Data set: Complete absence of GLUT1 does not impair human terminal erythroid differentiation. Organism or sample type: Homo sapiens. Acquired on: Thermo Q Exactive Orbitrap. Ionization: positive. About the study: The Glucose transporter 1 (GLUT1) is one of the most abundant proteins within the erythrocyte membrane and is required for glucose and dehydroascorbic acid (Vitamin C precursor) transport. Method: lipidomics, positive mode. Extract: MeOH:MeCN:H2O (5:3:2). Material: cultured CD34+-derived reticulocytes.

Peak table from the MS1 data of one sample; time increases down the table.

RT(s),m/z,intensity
150,259.1692,8.2e4
150,908.5114,7.5e4
150,784.5467,3.5e4
150,213.1848,2.9e4
150,223.1692,2.8e4
150,906.2581,2.5e4
150,344.2277,2.3e4
150,334.1857,2.0e4
150,132.1430,1.9e4
151,796.5461,9.3e4
151,405.2996,6.5e4
151,838.5573,3.9e4
151,782.5671,3.1e4
151,430.2587,2.3e4
152,758.5674,9.3e4
152,437.4351,6.7e4
152,990.6474,2.5e4
152,335.1252,2.5e4
154,844.6039,5.6e4
154,413.3622,3.8e4
154,828.5360,3.3e4
154,756.5157,2.7e4
154,252.1674,2.0e4
154,489.2246,2.0e4
155,776.5753,1.6e5
155,788.5776,6.5e4
155,184.1695,2.6e4
155,197.1172,2.3e4
155,260.0805,2.1e4
156,798.5622,1.3e5
156,786.5615,5.1e4
156,760.5822,4.0e4
156,311.1851,2.4e4
158,259.1692,1.1e5
158,784.5817,9.9e4
158,520.4356,7.6e4
158,900.5584,3.5e4
158,282.2787,2.2e4
159,506.4202,1.6e5
159,275.1638,1.4e5
159,933.6275,1.3e5
159,235.2376,1.3e5
159,445.3668,1.1e5
159,256.1839,6.7e4
159,457.2710,6.7e4
159,267.1222,6.6e4
159,463.3773,5.8e4
159,335.2211,5.8e4
159,163.1114,5.4e4
159,623.5714,5.0e4
159,359.2171,4.4e4
159,389.2277,4.2e4
159,448.2692,4.1e4
159,260.1538,3.7e4
159,445.2907,3.4e4
159,181.1222,3.2e4
159,181.1698,3.2e4
159,192.1095,2.8e4
159,267.1590,2.8e4
159,220.0276,2.7e4
159,490.3164,2.6e4
160,878.5692,1.6e5
160,974.6548,1.1e5
160,417.2590,5.1e4
160,245.1855,4.5e4
160,764.5206,4.5e4
160,150.1277,3.7e4
160,429.2587,3.6e4
160,283.1749,3.1e4
161,491.3837,1.6e5
161,862.5449,7.9e4
161,339.2889,4.5e4
161,503.2960,3.6e4
161,533.3433,3.4e4
161,387.2481,3.2e4
161,170.1650,3.0e4
161,251.1851,3.0e4
161,405.2600,3.0e4
161,388.2536,2.4e4
161,218.0697,2.3e4
163,219.1741,1.5e5
163,209.2010,7.3e4
163,661.5614,6.6e4
163,805.6114,6.0e4
163,261.1802,5.8e4
163,473.2857,4.1e4
163,257.1679,2.8e4
163,420.2458,2.6e4
164,830.5534,1.3e5
164,263.2690,7.4e4
164,479.4818,6.0e4
164,415.2435,3.3e4
165,779.5395,1.4e5
165,577.5182,1.4e5
165,255.1953,2.8e4
167,707.4534,1.2e5
167,403.2437,4.5e4
167,474.2682,3.8e4
167,489.2803,3.6e4
168,603.5335,1.6e5
168,459.2847,1.2e5
168,611.5832,1.2e5
168,665.6179,1.0e5
168,445.2325,5.2e4
168,531.3263,3.3e4
168,487.3007,3.0e4
169,483.4150,1.5e5
169,425.3616,1.3e5
169,870.4603,9.0e4
169,639.6138,5.3e4
169,447.2693,5.1e4
169,225.1959,5.0e4
170,461.3609,6.4e4
172,728.5191,1.4e5
172,489.1457,1.4e5
172,180.1018,6.5e4
172,163.0752,4.8e4
172,239.1272,3.2e4
173,461.2880,1.1e5
173,355.0692,1.1e5
173,467.2620,6.9e4
173,161.0959,5.0e4
173,211.1327,4.7e4
175,876.5075,1.2e5
175,159.0412,9.9e4
175,124.9996,6.1e4
177,183.1015,4.3e4
180,185.0568,1.2e5
180,184.0695,1.1e5
180,385.2727,6.3e4
182,235.1692,5.0e4
182,209.1529,4.7e4
184,862.6315,1.4e5
184,158.9723,1.0e5
185,878.6696,1.2e5
187,519.3423,1.3e5
187,612.5419,1.2e5
187,159.0326,8.3e4
187,459.2846,8.0e4
187,616.1763,6.4e4
187,524.3706,5.8e4
187,205.1102,5.1e4
187,468.3891,4.5e4
188,157.9745,6.6e4
188,473.2643,4.3e4
189,841.6453,1.3e5
189,181.0143,1.3e5
189,369.3511,8.4e4
189,241.1222,3.8e4
190,367.3355,8.3e4
190,260.1536,5.7e4
192,800.6485,1.1e5
192,337.2734,1.0e5
192,279.1478,9.6e4
192,217.1047,8.8e4
192,261.1307,5.7e4
192,273.1672,4.9e4
192,218.0699,4.6e4
192,218.1064,3.9e4
192,184.1807,3.7e4
192,180.0452,3.3e4
193,413.2658,1.5e5
193,637.5571,1.4e5
193,817.6497,1.4e5
194,155.9953,3.9e4
194,185.0821,3.4e4
194,140.9956,3.3e4
196,339.2890,8.8e4
196,780.5512,8.8e4
196,852.6805,7.9e4
196,808.6191,5.0e4
196,244.0605,4.8e4
196,247.1136,3.1e4
196,201.9755,2.9e4
196,145.1335,2.8e4
197,639.5729,1.0e5
197,341.3048,6.9e4
197,203.0338,4.6e4
197,177.0434,4.5e4
197,200.0957,4.2e4
197,175.0642,3.0e4
197,222.0649,2.8e4
198,841.7143,1.2e5
198,263.0915,5.8e4
198,176.9831,4.1e4
200,221.2223,3.7e4
200,441.1889,3.6e4
200,353.3413,2.4e4
201,484.1555,6.5e4
201,466.1452,3.8e4
201,175.9546,2.6e4
202,601.4866,7.2e4
202,211.1692,2.2e4
204,175.9852,2.6e4
204,173.1285,2.3e4
205,216.9812,4.2e4
205,326.3780,2.7e4
205,738.5912,2.2e4
206,980.2773,3.5e4
208,236.0725,3.4e4
208,457.1368,3.2e4
208,703.2137,2.8e4
209,415.1517,1.0e5
209,423.2138,9.3e4
209,442.2282,6.8e4
209,383.3308,5.8e4
209,209.1130,3.1e4
209,264.2727,2.5e4
209,224.0259,2.3e4
209,394.3457,2.2e4
209,315.1801,2.1e4
210,489.2246,1.3e5
210,471.2140,4.5e4
210,204.9950,2.9e4
210,531.2722,2.8e4
210,213.1849,2.1e4
211,660.6138,7.0e4
211,263.2369,2.6e4
213,363.1565,4.2e4
214,453.2246,3.6e4
214,210.1488,2.3e4
215,483.2717,1.1e5
215,674.6291,4.6e4
215,236.0121,2.8e4
215,424.3633,2.3e4
215,158.1176,2.0e4
217,727.6809,5.2e4
217,468.3897,3.2e4
218,559.4931,4.9e4
218,732.5531,2.7e4
221,309.2269,2.5e4
222,769.6731,7.6e4
222,195.1379,6.7e4
222,192.0735,5.4e4
222,195.1017,4.6e4
222,551.5028,3.6e4
222,705.5813,2.8e4
222,237.2211,2.7e4
222,394.3464,2.4e4
222,1196.8249,2.4e4
223,769.5559,3.4e4
223,502.3730,2.4e4
225,363.2527,4.1e4
225,267.1715,3.3e4
225,414.1852,2.4e4
225,270.1699,2.3e4
226,225.1961,9.1e4
226,197.1537,3.8e4
226,219.1743,3.4e4
226,505.1982,3.4e4
226,211.1691,2.6e4
226,265.2162,2.6e4
226,391.3051,2.5e4
226,570.4561,2.3e4
227,199.1329,4.3e4
227,420.3186,4.2e4
227,433.3309,4.2e4
227,297.1695,4.2e4
227,376.2317,4.1e4
227,295.1538,3.2e4
227,155.0702,3.0e4
227,353.3411,2.9e4
227,499.2455,2.8e4
227,172.0967,2.6e4
228,492.4046,9.5e4
228,366.3729,5.2e4
228,316.1754,3.7e4
228,313.1641,3.3e4
228,323.1851,3.1e4
228,383.2211,2.9e4
228,161.1324,2.7e4
228,314.1467,2.3e4
228,213.1848,2.3e4
230,341.1747,9.6e4
230,219.1381,4.0e4
230,526.2809,3.9e4
230,136.9401,3.5e4
230,271.1902,3.1e4
230,233.1536,3.1e4
230,260.1485,2.9e4
230,316.2118,2.8e4
230,237.0406,2.7e4
230,239.2005,2.7e4
230,454.2353,2.3e4
231,211.1328,7.2e4
231,199.1692,4.2e4
231,575.3195,4.0e4
231,372.3197,3.7e4
231,207.1380,3.6e4
231,167.0703,3.5e4
231,179.1430,3.0e4
231,424.3632,2.7e4
231,263.1639,2.6e4
231,166.0975,2.3e4
232,299.1641,1.0e5
232,170.1732,9.4e4
232,261.1484,3.8e4
232,227.0831,3.7e4
232,285.1695,3.7e4
232,661.3572,3.5e4
232,467.2430,3.3e4
232,309.2059,3.2e4
232,250.1437,2.8e4
232,425.3625,2.7e4
232,208.1333,2.5e4
232,293.2108,2.3e4
234,461.2893,1.6e5
234,285.2980,1.3e5
234,290.1597,1.1e5
234,173.0961,8.6e4
234,267.1590,7.3e4
234,136.1121,5.5e4
234,185.1172,5.5e4
234,181.0859,5.0e4
234,720.4096,4.8e4
234,220.1695,4.3e4
234,413.2317,4.2e4
234,170.1650,4.1e4
234,702.3994,4.0e4
234,390.2119,3.7e4
234,392.2279,3.7e4
234,185.0808,3.5e4
234,281.2474,3.4e4
234,288.2532,3.3e4
234,302.1961,3.0e4
234,226.1437,2.9e4
234,193.0859,2.7e4
234,151.0965,2.7e4
234,366.9755,2.6e4
234,528.3216,2.5e4
234,285.2059,2.4e4
235,642.3420,8.3e4
235,171.1015,7.4e4
235,394.1795,6.9e4
235,265.1433,6.8e4
235,300.9461,5.6e4
235,336.2014,5.3e4
235,149.0597,4.8e4
235,151.1117,4.0e4
235,281.1746,3.6e4
235,468.2646,3.5e4
235,530.9814,3.4e4
235,309.1694,3.1e4
235,205.1223,3.1e4
235,227.1640,3.0e4
235,267.1953,3.0e4
235,464.9524,2.9e4
235,242.1385,2.8e4
235,546.9551,2.7e4
235,399.2490,2.6e4
235,357.1907,2.6e4
235,140.1069,2.3e4
235,193.1587,2.0e4
236,268.9983,1.3e5
236,313.1432,1.2e5
236,184.1696,9.1e4
236,339.3451,8.3e4
236,490.3163,5.5e4
236,341.1958,4.6e4
236,201.1121,4.5e4
236,186.9954,4.4e4
236,253.1434,4.3e4
236,248.0346,4.2e4
236,157.0859,4.0e4
236,251.0467,4.0e4
236,187.0964,3.4e4
236,212.1281,3.1e4
236,243.1590,3.1e4
236,235.1328,3.0e4
236,294.2065,2.3e4
238,378.1993,9.2e4
238,255.1226,3.4e4
238,313.2371,2.6e4
238,182.1176,2.4e4
239,574.3162,8.8e4
239,660.3526,8.3e4
239,215.1279,5.5e4
239,205.0036,5.3e4
239,348.2014,4.6e4
239,401.2317,3.7e4
239,163.1480,2.7e4
239,498.2489,2.4e4
240,204.0197,1.4e5
240,179.1066,7.0e4
240,229.1434,5.9e4
240,155.1066,5.3e4
240,225.1484,4.2e4
240,311.1852,4.0e4
240,142.1420,3.8e4
240,163.1116,3.6e4
240,332.1701,3.3e4
240,195.1855,2.7e4
240,401.1590,2.3e4
241,284.9722,1.3e5
241,527.3194,1.1e5
241,209.2011,8.8e4
241,153.0909,7.8e4
241,196.1332,4.6e4
241,221.1536,3.2e4
241,218.9432,2.9e4
